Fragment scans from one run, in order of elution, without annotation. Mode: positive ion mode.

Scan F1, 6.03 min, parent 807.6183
strong (>30%): 184.076
medium (5-30%): 80.948 132.991 183.874 184.037 243.052 284.811 383.306 395.800 401.180 406.984 550.530 572.714 627.609 650.312 749.496 751.528 793.654

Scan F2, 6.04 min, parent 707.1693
strong (>30%): 707.171
weak (<5%): 149.049 242.849 285.211 341.982 343.020 355.070 356.074 357.074 358.070 372.075 372.106 386.753 432.089 447.120 448.125 647.550 705.220

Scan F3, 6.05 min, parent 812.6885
strong (>30%): 184.075
medium (5-30%): 185.076
weak (<5%): 560.518

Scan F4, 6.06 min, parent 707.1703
strong (>30%): 707.169
weak (<5%): 80.948 224.069 299.065 301.057 355.065 356.073 357.067 358.068 359.080 371.100 373.107 374.100 430.085 431.078 445.134 447.113 705.462

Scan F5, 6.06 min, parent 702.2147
strong (>30%): 281.051 355.071 356.070 359.030 371.097 429.088 445.120
medium (5-30%): 207.027 216.927 223.067 299.067 343.001 357.065 372.098 373.106 417.035 559.509 644.019

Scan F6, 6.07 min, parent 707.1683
strong (>30%): 707.172
medium (5-30%): 224.071 283.053 288.827 431.099 705.380
weak (<5%): 284.047 306.818 319.107 319.184 357.040 372.901 378.005 399.009 400.987 427.399 589.477 612.888

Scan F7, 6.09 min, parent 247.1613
strong (>30%): 124.089
medium (5-30%): 80.952 124.870 148.088 189.115 190.107 206.137
weak (<5%): 165.113 188.082 231.119 232.857

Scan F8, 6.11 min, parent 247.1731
strong (>30%): 124.088
medium (5-30%): 150.081 163.014 165.115 189.125 192.033 206.141
weak (<5%): 80.949 107.060 190.079 194.870 217.890 217.987

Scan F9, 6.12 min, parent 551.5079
strong (>30%): 112.110 119.080 158.959 190.907 198.864 282.253 284.089 296.271 309.136 312.763 338.804 403.883 491.995 514.487 526.960 535.513 549.379 549.424

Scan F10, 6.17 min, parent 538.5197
strong (>30%): 281.295 282.279 283.282 299.306
medium (5-30%): 300.311
weak (<5%): 489.831

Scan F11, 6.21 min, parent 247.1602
strong (>30%): 124.088
medium (5-30%): 125.090 148.088 165.116 206.137 230.142
weak (<5%): 137.988

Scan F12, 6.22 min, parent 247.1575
strong (>30%): 124.088
medium (5-30%): 83.062 125.092 201.051 240.888
weak (<5%): 145.069 148.085 206.155 230.139

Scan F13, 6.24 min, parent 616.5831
strong (>30%): 540.011
medium (5-30%): 123.043 138.908 222.921 227.927 284.940 292.945 308.880 309.944 331.954 349.966 355.344 372.835 475.994 499.806 555.030 560.531 616.583

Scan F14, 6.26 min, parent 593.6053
strong (>30%): 310.312 593.600
medium (5-30%): 165.044 185.892 254.827 266.855 309.331 325.159 326.940 327.338 328.343 396.169 431.241 491.170 532.963 551.003 553.758 559.219

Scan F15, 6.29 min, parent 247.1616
strong (>30%): 124.088
medium (5-30%): 85.998 107.058 107.967 124.056 148.087 164.911 164.957 165.116 206.139 232.148
weak (<5%): 230.136

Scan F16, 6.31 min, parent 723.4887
strong (>30%): 685.441 686.442
medium (5-30%): 464.250 495.262 530.875 551.337 552.363 607.397 663.480 664.469
weak (<5%): 279.162 339.808 469.361 536.810 608.398 665.458 684.708 685.783

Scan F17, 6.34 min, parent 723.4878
strong (>30%): 685.437
medium (5-30%): 495.261 607.389 663.442 664.454 686.439 687.448
weak (<5%): 383.140 551.346 608.371 664.411 721.511

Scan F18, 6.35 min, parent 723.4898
strong (>30%): 685.435 686.438
medium (5-30%): 551.333 607.391 663.452 664.459
weak (<5%): 495.267 497.274 552.331 685.349

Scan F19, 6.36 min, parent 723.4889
strong (>30%): 685.435 686.435
medium (5-30%): 495.260 551.332 607.393 663.451 664.456
weak (<5%): 608.396 687.437 703.427

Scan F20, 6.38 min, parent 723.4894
strong (>30%): 685.437
medium (5-30%): 495.268 551.327 607.397 663.453 664.454 686.442
weak (<5%): 608.397 687.446

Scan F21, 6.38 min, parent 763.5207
strong (>30%): 101.073 184.076
medium (5-30%): 80.951 81.037 102.072 192.031 193.904 239.218 239.279 268.965 283.847 429.000 447.295 572.182 598.889 607.369 675.039 760.631

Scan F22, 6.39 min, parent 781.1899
strong (>30%): 781.188
medium (5-30%): 184.074 301.058 355.076 371.100 372.105 373.099 429.084 446.114 504.111 520.147 663.463
weak (<5%): 124.088 140.068 356.071 374.100 374.726 752.775

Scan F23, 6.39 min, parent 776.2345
strong (>30%): 123.061 184.072 225.043 297.085 305.876 341.017 345.959 355.068 356.068 357.075 359.029 371.097 373.095 429.082 430.081 445.122 473.166 504.100

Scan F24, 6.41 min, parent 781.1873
strong (>30%): 781.185
medium (5-30%): 184.074 355.069 372.104
weak (<5%): 124.089 167.057 223.065 281.049 356.072 357.072 359.152 361.030 371.107 430.077 445.109 447.111 449.123 503.109

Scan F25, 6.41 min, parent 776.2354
strong (>30%): 299.065 355.071 357.071 371.097 373.092 446.123
medium (5-30%): 184.075 224.071 225.063 281.055 297.086 341.017 356.075 372.108 429.094 430.095 445.115 447.113

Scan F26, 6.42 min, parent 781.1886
strong (>30%): 781.186
medium (5-30%): 184.072 355.067 357.072 373.096
weak (<5%): 116.108 124.087 223.065 284.813 286.008 297.086 299.071 356.073 371.101 372.107 447.117 505.102 663.444

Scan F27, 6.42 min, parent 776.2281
strong (>30%): 184.074 223.064 281.052 299.064 355.070 359.026 371.101 429.087 445.122
medium (5-30%): 266.998 300.066 341.016 356.070 357.067 372.096 430.086 446.115 503.112

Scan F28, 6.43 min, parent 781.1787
strong (>30%): 781.187
medium (5-30%): 123.093 124.090 150.051 184.074 223.067 372.105 373.107 607.285 663.462 740.907
weak (<5%): 86.101 284.812 381.778 431.103 600.460 721.141 722.534

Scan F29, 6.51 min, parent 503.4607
strong (>30%): 503.455
medium (5-30%): 80.951 176.954 216.924 242.848 247.052 284.844 291.209 306.873 307.141 309.204 328.854 342.770 367.060 442.247 443.262 484.982 501.380

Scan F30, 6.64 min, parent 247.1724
strong (>30%): 124.088
medium (5-30%): 80.950 84.059 123.028 125.090 148.093 166.114 181.974 189.111 247.172
weak (<5%): 128.950 149.096 222.939 224.861 230.139

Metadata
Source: Homo sapiens
MS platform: maXis
Project: DrugMetabolism
Keywords: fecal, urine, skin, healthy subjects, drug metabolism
